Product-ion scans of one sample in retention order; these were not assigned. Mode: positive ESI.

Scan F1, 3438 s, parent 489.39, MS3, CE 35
mzs <- c(290.325, 453.279, 471.419)
intensities <- c(10, 91, 100)

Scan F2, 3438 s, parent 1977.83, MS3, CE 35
mzs <- c(1838.344, 1854.145, 1868.767, 1876.672, 1880.005, 1885.896, 1891.546, 1894.797, 1901.960, 1911.172, 1921.934, 1932.562, 1944.700, 1962.069, 1965.700, 1969.416, 1970.359, 1971.185, 1975.058)
intensities <- c(6, 34, 36, 5, 6, 4, 41, 14, 5, 17, 100, 16, 32, 4, 15, 62, 6, 5, 6)

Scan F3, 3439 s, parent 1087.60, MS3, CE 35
mzs <- c(694.724, 714.740, 733.720, 986.550, 1003.106, 1014.796, 1022.795, 1033.787)
intensities <- c(21, 27, 7, 12, 100, 11, 6, 23)

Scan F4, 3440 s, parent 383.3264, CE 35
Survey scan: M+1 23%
mzs <- c(365.361)
intensities <- c(100)

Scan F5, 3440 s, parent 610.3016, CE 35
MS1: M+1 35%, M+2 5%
mzs <- c(592.352)
intensities <- c(100)

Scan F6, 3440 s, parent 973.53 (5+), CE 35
mzs <- c(934.740, 952.289, 1087.577, 1888.734, 1902.588, 1917.820, 1932.755, 1938.383, 1945.081, 1949.018, 1957.289, 1964.872, 1974.423, 1976.262, 1978.778, 1982.079, 1983.709, 1987.024, 1989.911, 1993.876, 1998.868, 1999.673)
intensities <- c(11, 7, 13, 16, 8, 24, 9, 24, 45, 100, 12, 21, 12, 16, 22, 24, 6, 7, 8, 10, 27, 9)

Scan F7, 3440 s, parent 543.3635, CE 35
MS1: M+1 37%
mzs <- c(459.367, 489.468, 507.402, 525.376)
intensities <- c(22, 21, 15, 100)

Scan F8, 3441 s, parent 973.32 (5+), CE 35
mzs <- c(1087.836, 1140.183, 1782.167, 1854.290, 1889.349, 1900.936, 1905.936, 1909.651, 1919.161, 1924.077, 1934.604, 1953.362, 1959.236, 1966.441, 1967.644, 1971.850, 1976.576, 1982.375, 1985.469, 1994.705, 1995.968, 1998.678)
intensities <- c(15, 30, 11, 12, 14, 53, 16, 23, 100, 21, 64, 17, 20, 34, 14, 41, 35, 11, 33, 26, 15, 47)

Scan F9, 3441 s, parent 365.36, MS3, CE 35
mzs <- c(259.230, 330.360, 347.508, 348.361)
intensities <- c(5, 9, 6, 100)

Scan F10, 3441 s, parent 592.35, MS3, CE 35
mzs <- c(223.035, 243.143, 259.071, 261.182, 268.330, 277.043, 305.154, 325.307, 348.198, 564.189)
intensities <- c(7, 11, 5, 8, 16, 20, 61, 50, 100, 8)

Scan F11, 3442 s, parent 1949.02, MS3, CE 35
mzs <- c(1874.020, 1895.843, 1905.975, 1920.230, 1925.291, 1931.857, 1936.927, 1938.560, 1943.281, 1946.212)
intensities <- c(100, 23, 5, 6, 13, 27, 35, 15, 18, 4)

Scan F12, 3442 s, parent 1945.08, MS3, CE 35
mzs <- c(839.763, 1733.959, 1789.585, 1797.181, 1837.722, 1838.392, 1850.121, 1854.587, 1862.559, 1876.493, 1887.555, 1900.402, 1905.539, 1907.990, 1910.307, 1915.830, 1916.602, 1920.541, 1921.840, 1924.766, 1927.281, 1934.826)
intensities <- c(4, 25, 4, 23, 4, 11, 5, 38, 5, 9, 8, 100, 55, 62, 69, 8, 5, 16, 6, 53, 92, 8)

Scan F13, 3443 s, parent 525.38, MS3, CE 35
mzs <- c(441.433, 447.342, 453.294, 459.428, 471.452, 489.416, 507.359)
intensities <- c(5, 5, 4, 100, 13, 75, 36)

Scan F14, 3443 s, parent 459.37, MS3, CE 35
mzs <- c(346.289, 441.467)
intensities <- c(5, 100)

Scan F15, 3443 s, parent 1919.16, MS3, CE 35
mzs <- c(1705.685, 1725.455, 1745.317, 1785.171, 1825.995, 1834.192, 1841.046, 1843.470, 1849.735, 1854.479, 1859.116, 1873.239, 1876.904, 1877.623, 1884.575, 1885.513, 1888.193, 1892.397, 1894.581, 1896.417, 1905.231, 1913.887)
intensities <- c(9, 7, 35, 16, 8, 8, 8, 23, 100, 19, 19, 10, 7, 13, 13, 83, 31, 14, 23, 6, 74, 51)

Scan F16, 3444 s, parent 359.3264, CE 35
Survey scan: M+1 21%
mzs <- c(324.448, 341.311, 342.268)
intensities <- c(7, 100, 6)

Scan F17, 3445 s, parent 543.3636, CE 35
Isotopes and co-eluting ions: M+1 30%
mzs <- c(459.406, 489.395, 507.410, 525.378)
intensities <- c(17, 22, 17, 100)

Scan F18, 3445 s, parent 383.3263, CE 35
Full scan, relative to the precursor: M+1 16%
mzs <- c(365.447)
intensities <- c(100)

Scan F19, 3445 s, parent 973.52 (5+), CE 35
mzs <- c(934.735, 1087.643, 1140.367, 1168.098, 1876.672, 1901.974, 1906.935, 1913.097, 1941.020, 1956.520, 1958.264, 1963.233, 1971.730, 1973.863, 1975.164, 1986.327, 1990.052, 1992.130, 1994.465, 1996.258, 1997.510, 1999.315)
intensities <- c(10, 17, 11, 8, 6, 6, 7, 21, 23, 15, 28, 6, 17, 6, 15, 8, 13, 61, 5, 14, 100, 8)

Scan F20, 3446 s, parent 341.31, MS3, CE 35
mzs <- c(324.344)
intensities <- c(100)

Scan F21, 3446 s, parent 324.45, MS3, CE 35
mzs <- c(141.113, 239.211, 253.081, 254.386, 263.846, 306.285)
intensities <- c(33, 15, 6, 41, 23, 100)

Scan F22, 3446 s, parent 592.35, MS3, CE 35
mzs <- c(207.266, 243.988, 249.031, 261.241, 267.179, 267.986, 277.368, 302.958, 305.179, 325.240, 348.248, 545.035)
intensities <- c(19, 16, 8, 4, 17, 48, 21, 24, 24, 100, 69, 5)

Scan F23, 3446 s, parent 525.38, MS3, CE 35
mzs <- c(354.388, 441.421, 447.659, 459.282, 471.094, 489.414, 507.468)
intensities <- c(7, 12, 6, 76, 6, 100, 33)

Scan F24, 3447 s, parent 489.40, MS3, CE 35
mzs <- c(384.547, 453.506, 459.358, 471.483)
intensities <- c(6, 81, 9, 100)

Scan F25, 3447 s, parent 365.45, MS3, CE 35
mzs <- c(330.454, 347.619, 348.428)
intensities <- c(14, 11, 100)

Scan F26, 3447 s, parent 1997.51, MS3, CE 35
mzs <- c(1882.412, 1883.448, 1892.233, 1893.697, 1934.938, 1938.507, 1939.118, 1950.130, 1951.959, 1960.231, 1972.241, 1979.726, 1983.535, 1988.170, 1990.352, 1991.528)
intensities <- c(9, 5, 13, 9, 5, 6, 9, 20, 5, 59, 17, 8, 25, 70, 100, 13)

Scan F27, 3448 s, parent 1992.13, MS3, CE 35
mzs <- c(1824.524, 1895.921, 1913.243, 1917.615, 1930.164, 1932.018, 1945.557, 1954.837, 1955.964, 1958.787, 1961.895, 1977.629, 1979.965, 1980.645, 1981.485, 1982.726, 1983.366, 1985.441, 1989.827)
intensities <- c(4, 18, 12, 8, 6, 100, 5, 77, 10, 9, 19, 26, 11, 6, 5, 33, 31, 9, 12)

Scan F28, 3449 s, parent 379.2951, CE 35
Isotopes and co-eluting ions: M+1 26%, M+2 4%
mzs <- c(344.402, 361.292, 362.301)
intensities <- c(11, 100, 28)

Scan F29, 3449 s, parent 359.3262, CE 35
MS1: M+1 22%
mzs <- c(324.405, 341.349)
intensities <- c(6, 100)

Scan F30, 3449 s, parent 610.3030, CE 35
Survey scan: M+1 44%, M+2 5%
mzs <- c(592.262)
intensities <- c(100)

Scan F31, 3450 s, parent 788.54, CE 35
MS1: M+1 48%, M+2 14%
mzs <- c(603.552)
intensities <- c(100)

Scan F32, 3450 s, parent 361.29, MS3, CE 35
mzs <- c(227.238, 245.249, 255.210, 273.213, 290.267, 343.557, 344.332)
intensities <- c(5, 7, 6, 12, 36, 33, 100)

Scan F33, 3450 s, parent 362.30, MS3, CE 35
mzs <- c(152.107, 171.231, 203.250, 245.287, 263.252, 274.359, 292.324, 302.307, 344.388)
intensities <- c(6, 6, 5, 11, 13, 7, 7, 25, 100)

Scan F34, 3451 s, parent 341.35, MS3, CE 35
mzs <- c(324.321)
intensities <- c(100)

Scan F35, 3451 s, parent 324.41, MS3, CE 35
mzs <- c(173.059, 217.426, 236.459, 242.096, 254.862, 282.304, 306.340)
intensities <- c(9, 7, 8, 5, 22, 7, 100)

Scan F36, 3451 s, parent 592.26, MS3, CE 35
mzs <- c(223.199, 268.169, 277.222, 305.170, 325.176, 348.131, 549.610, 564.551)
intensities <- c(10, 8, 8, 100, 27, 91, 4, 6)

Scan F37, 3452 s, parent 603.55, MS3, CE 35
mzs <- c(247.175, 263.436, 341.252, 389.582, 456.418, 569.279)
intensities <- c(100, 46, 24, 62, 35, 78)

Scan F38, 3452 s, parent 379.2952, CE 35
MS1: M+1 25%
mzs <- c(344.391, 361.320, 362.380)
intensities <- c(13, 100, 32)

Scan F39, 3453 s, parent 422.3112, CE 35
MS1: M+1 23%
mzs <- c(135.014, 155.106, 158.964, 228.964, 240.283, 247.015, 269.273, 287.037, 351.424, 354.914, 368.949, 369.931, 373.179, 385.966, 387.087, 389.164, 390.840, 392.020, 403.960, 404.681, 405.364, 414.049)
intensities <- c(11, 14, 12, 23, 16, 18, 100, 11, 29, 25, 79, 12, 29, 24, 53, 27, 55, 21, 73, 48, 15, 31)

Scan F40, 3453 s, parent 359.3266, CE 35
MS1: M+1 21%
mzs <- c(324.341, 341.321)
intensities <- c(6, 100)

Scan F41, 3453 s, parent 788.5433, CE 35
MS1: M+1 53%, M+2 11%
mzs <- c(603.500, 770.103)
intensities <- c(100, 5)

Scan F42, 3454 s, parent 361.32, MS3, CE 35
mzs <- c(245.265, 255.216, 273.221, 290.226, 343.333, 344.315)
intensities <- c(8, 6, 14, 42, 22, 100)

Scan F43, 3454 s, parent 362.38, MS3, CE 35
mzs <- c(152.047, 244.672, 245.316, 263.123, 302.315, 326.165, 344.364)
intensities <- c(8, 5, 13, 10, 11, 4, 100)

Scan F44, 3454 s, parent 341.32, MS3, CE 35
mzs <- c(324.331)
intensities <- c(100)

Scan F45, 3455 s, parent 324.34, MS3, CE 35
mzs <- c(182.136, 206.654, 207.470, 224.958, 235.052, 236.190, 264.473, 282.523, 296.011, 306.213)
intensities <- c(48, 12, 12, 28, 15, 18, 20, 20, 78, 100)

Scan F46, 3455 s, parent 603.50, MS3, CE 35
mzs <- c(265.264, 267.304, 319.594, 321.344, 335.725, 529.414)
intensities <- c(100, 34, 14, 10, 12, 39)

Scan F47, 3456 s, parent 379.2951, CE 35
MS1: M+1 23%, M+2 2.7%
mzs <- c(344.394, 361.320, 362.290)
intensities <- c(13, 100, 29)

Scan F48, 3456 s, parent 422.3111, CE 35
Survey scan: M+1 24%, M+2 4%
mzs <- c(228.168, 235.137, 239.760, 269.078, 278.988, 307.169, 351.169, 369.175, 376.129, 379.357, 386.357, 387.119, 390.906, 405.438, 407.371)
intensities <- c(5, 9, 6, 100, 5, 6, 10, 71, 6, 4, 13, 20, 9, 5, 5)

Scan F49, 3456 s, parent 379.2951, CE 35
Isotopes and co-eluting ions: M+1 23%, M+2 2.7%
mzs <- c(344.251, 345.422, 361.315, 362.328, 363.377)
intensities <- c(9, 9, 27, 100, 27)

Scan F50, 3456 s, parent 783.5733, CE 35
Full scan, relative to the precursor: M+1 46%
mzs <- c(249.201, 496.444, 509.303, 546.293, 569.177, 586.388, 589.356)
intensities <- c(46, 62, 61, 25, 67, 58, 100)

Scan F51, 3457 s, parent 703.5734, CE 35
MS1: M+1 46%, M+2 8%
mzs <- c(298.061, 334.938, 350.162, 369.358, 430.351, 450.058, 459.318, 486.426, 493.558, 532.381, 544.987, 602.812, 613.310, 625.333, 626.327, 633.258, 650.451, 661.297, 667.161, 679.149, 685.416, 690.060)
intensities <- c(12, 10, 12, 23, 13, 12, 100, 15, 17, 11, 19, 22, 16, 26, 14, 15, 19, 36, 47, 43, 94, 46)

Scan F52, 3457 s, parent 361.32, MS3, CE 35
mzs <- c(245.255, 254.942, 273.327, 290.195, 343.533, 344.336)
intensities <- c(8, 7, 7, 39, 28, 100)

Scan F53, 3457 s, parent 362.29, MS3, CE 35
mzs <- c(152.112, 245.341, 263.226, 274.214, 302.207, 344.344)
intensities <- c(8, 19, 9, 9, 18, 100)

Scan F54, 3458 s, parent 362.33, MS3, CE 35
mzs <- c(245.177, 246.333, 255.338, 273.382, 274.231, 290.244, 291.265, 303.356, 344.465, 345.453)
intensities <- c(6, 11, 5, 5, 9, 7, 31, 5, 43, 100)

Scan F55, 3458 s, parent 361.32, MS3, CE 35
mzs <- c(153.092, 164.228, 177.188, 211.316, 222.052, 245.394, 246.292, 247.195, 255.183, 290.177, 333.625, 342.997, 343.689, 344.489, 345.773)
intensities <- c(7, 14, 5, 4, 5, 31, 15, 5, 11, 5, 14, 10, 25, 100, 11)

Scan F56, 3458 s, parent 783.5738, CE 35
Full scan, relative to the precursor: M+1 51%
mzs <- c(361.415, 523.408, 591.202, 670.044, 699.697, 715.823, 739.315, 748.049, 751.997, 753.176, 765.575, 767.391)
intensities <- c(44, 37, 32, 17, 21, 51, 17, 80, 50, 21, 100, 62)

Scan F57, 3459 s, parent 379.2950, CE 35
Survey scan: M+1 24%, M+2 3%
mzs <- c(344.340, 345.328, 361.315, 362.328, 363.295)
intensities <- c(13, 9, 85, 100, 17)

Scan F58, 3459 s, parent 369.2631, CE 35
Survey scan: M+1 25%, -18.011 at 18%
mzs <- c(277.203, 295.174, 351.225)
intensities <- c(66, 30, 100)

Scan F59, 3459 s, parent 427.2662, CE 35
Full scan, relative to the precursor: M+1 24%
mzs <- c(211.993, 220.176, 239.217, 269.150, 295.007, 297.071, 327.275, 337.972, 353.291, 369.224, 391.676, 409.362, 410.452, 411.398)
intensities <- c(7, 6, 7, 12, 5, 10, 100, 7, 19, 4, 15, 75, 6, 5)

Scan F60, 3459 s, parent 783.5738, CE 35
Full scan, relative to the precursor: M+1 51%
mzs <- c(344.362, 361.071, 367.314, 379.414, 380.301, 638.481, 698.412, 712.714, 713.717, 766.406, 767.682)
intensities <- c(100, 39, 75, 40, 8, 63, 19, 31, 39, 84, 34)

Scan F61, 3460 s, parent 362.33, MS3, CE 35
mzs <- c(245.281, 246.223, 273.152, 274.236, 290.242, 291.279, 302.381, 344.370, 345.435)
intensities <- c(5, 7, 4, 11, 8, 29, 4, 50, 100)

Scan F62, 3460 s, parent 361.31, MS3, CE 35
mzs <- c(245.232, 255.429, 273.248, 290.267, 343.251, 344.293, 345.403)
intensities <- c(8, 4, 7, 26, 22, 100, 18)

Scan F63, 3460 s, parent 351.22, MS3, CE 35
mzs <- c(231.166, 259.272, 277.203, 295.197, 333.251)
intensities <- c(6, 15, 100, 8, 5)

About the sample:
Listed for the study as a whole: food metagenome, blank sample
Instrument: LTQ-FT (Thermo Fisher Scientific)
Run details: food: Bread; organism: food metagenome
Dataset: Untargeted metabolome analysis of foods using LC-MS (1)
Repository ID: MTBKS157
